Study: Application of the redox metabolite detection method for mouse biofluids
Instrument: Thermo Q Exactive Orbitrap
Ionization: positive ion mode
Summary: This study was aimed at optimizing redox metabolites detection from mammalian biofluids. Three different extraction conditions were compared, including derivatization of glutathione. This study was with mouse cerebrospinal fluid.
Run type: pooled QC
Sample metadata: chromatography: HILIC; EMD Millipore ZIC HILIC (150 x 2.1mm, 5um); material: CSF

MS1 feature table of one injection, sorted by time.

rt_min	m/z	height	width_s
4.09	380.963	4.8e4	31
4.09	473.320	4.3e4	40
4.09	686.200	3.5e4	44
4.09	257.062	3.5e4	15
4.09	74.094	3.4e4	15
4.09	195.076	3.0e4	35
4.09	234.134	2.8e4	9
4.09	319.284	2.7e4	12
4.11	350.986	4.8e4	22
4.11	492.985	4.4e4	47
4.11	612.181	4.0e4	289
4.11	200.201	2.8e4	28
4.11	369.351	2.7e4	19
4.11	275.258	2.5e4	10
4.11	212.055	2.4e4	13
4.11	71.086	2.2e4	10
4.13	177.091	4.1e4	59
4.13	140.107	2.7e4	19
4.13	227.128	2.2e4	16
4.13	249.206	1.9e4	10
4.16	383.994	3.9e4	10
4.18	232.081	4.8e4	26
4.18	413.776	4.6e4	7
4.18	72.081	3.6e4	19
4.18	236.059	3.4e4	76
4.21	168.011	3.7e4	25
4.21	182.165	3.2e4	6
4.21	425.363	2.3e4	12
4.21	116.071	2.3e4	12
4.21	224.185	2.3e4	13
4.21	180.159	2.3e4	9
4.23	336.023	9.1e4	25
4.23	124.039	4.4e4	130
4.23	115.075	2.8e4	78
4.26	155.081	3.2e4	35
4.26	155.045	3.1e4	16
4.26	329.159	2.6e4	18
4.28	208.081	4.4e4	18
4.28	159.157	2.6e4	9
4.28	193.134	2.1e4	7
4.31	250.086	6.4e4	136
4.31	240.142	4.9e4	113
4.31	830.903	4.1e4	62
4.31	354.123	3.9e4	154
4.31	278.269	3.9e4	28
4.31	823.755	3.2e4	16
4.31	214.253	3.1e4	57
4.31	448.349	3.0e4	50
4.31	138.055	3.0e4	9
4.31	160.133	2.8e4	18
4.31	301.102	2.5e4	21
4.33	90.548	7.8e4	57
4.33	202.107	6.3e4	24
4.33	90.546	6.2e4	57
4.33	510.311	4.0e4	136
4.33	901.802	2.9e4	18
4.33	294.122	2.8e4	21
4.33	217.118	2.7e4	10
4.35	205.017	3.9e4	55
4.35	174.076	3.2e4	26
4.35	241.059	2.6e4	6
4.35	122.060	2.4e4	15
4.38	161.056	7.8e4	19
4.38	588.446	4.7e4	120
4.38	162.076	4.2e4	41
4.38	535.265	3.2e4	26
4.38	183.102	2.9e4	26
4.38	293.195	2.3e4	15
4.40	355.005	5.7e4	16
4.43	240.071	3.3e4	13
4.43	113.964	2.8e4	25
4.43	123.080	2.5e4	21
4.43	128.071	2.3e4	7
4.45	496.939	6.0e4	46
4.45	437.140	5.6e4	31
4.45	836.768	5.3e4	77
4.45	159.157	4.3e4	268
4.45	271.092	4.2e4	18
4.45	289.273	4.0e4	37
4.45	242.100	4.0e4	13
4.48	139.050	1.1e5	22
4.48	290.058	5.5e4	19
4.48	820.737	4.7e4	73
4.48	879.818	4.4e4	65
4.48	577.413	4.2e4	72
4.48	712.643	3.7e4	104
4.48	621.439	3.6e4	251
4.48	298.184	3.6e4	24
4.48	834.753	3.4e4	55
4.48	862.783	3.4e4	67
4.48	422.384	3.3e4	18
4.48	308.097	3.0e4	31
4.48	451.936	3.0e4	25
4.48	346.310	3.0e4	16
4.48	290.087	2.9e4	12
4.48	184.097	2.8e4	16
4.50	850.784	9.2e4	70
4.50	424.363	6.7e4	90
4.50	824.768	6.1e4	68
4.50	477.398	4.3e4	35
